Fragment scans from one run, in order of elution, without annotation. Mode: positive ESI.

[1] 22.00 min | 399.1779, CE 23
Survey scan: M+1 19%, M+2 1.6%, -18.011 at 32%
399.177 100
134.118 1

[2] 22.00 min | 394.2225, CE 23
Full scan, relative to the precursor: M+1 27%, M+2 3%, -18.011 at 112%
228.960 100
228.972 66
354.924 58
102.096 58
154.877 57
312.364 55
54.023 53
227.255 52
55.989 48

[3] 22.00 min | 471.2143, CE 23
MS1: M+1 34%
471.214 100
405.319 3
202.066 3
228.966 3
228.118 3
237.134 2
355.063 2
449.858 2
58.977 2
134.166 2
235.917 2
395.291 2
333.103 2
313.217 2

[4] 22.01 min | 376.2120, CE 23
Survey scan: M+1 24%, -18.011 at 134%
376.212 100
228.966 20
78.891 11
123.074 11
109.002 9

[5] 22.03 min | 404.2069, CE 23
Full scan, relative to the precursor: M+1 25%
202.089 100
228.962 71
62.017 56
108.002 56

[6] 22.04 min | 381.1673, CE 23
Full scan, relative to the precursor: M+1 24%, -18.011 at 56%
381.167 100
228.966 2
326.339 1
68.955 1
283.086 1
254.311 1

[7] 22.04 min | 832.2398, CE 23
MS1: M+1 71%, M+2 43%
355.070 100
299.063 29
281.052 17
221.085 16
239.095 15
429.089 15
415.038 15
226.952 11
228.961 9
359.030 9
503.105 9
530.707 9
275.067 6
93.102 6

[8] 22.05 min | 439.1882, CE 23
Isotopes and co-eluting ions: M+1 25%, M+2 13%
439.191 100
240.079 54
136.898 48

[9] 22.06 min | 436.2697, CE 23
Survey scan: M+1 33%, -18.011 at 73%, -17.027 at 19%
185.116 100
395.996 99
206.181 94
180.057 90
262.753 89
370.922 84
165.047 81
291.341 80
228.970 80
304.884 75
365.684 74
368.894 72

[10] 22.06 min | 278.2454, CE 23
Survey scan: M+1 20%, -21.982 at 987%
278.245 100
228.966 25
266.779 11
117.060 11
66.076 10
120.913 10
96.059 10
69.972 10
57.017 10
122.887 10

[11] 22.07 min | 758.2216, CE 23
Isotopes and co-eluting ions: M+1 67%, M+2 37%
299.061 100
503.106 56
429.088 55
355.070 49
359.028 42
415.037 40
281.051 33
202.078 29
221.084 21
149.045 15
225.043 13
239.095 13
184.074 8
341.020 8

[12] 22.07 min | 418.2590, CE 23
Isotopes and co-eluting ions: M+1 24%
202.077 100
228.969 21
93.123 21
325.945 20
280.041 17
235.831 17
116.097 16

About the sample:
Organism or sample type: Homo sapiens
Instrument: Thermo Orbitrap Exploris 240
This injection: treatment: HCMV infection (TB40/E-GFP); time: 72 hours post infection; material: cultured fibroblast cells; strain: HFF-hTERT fibroblasts
Study: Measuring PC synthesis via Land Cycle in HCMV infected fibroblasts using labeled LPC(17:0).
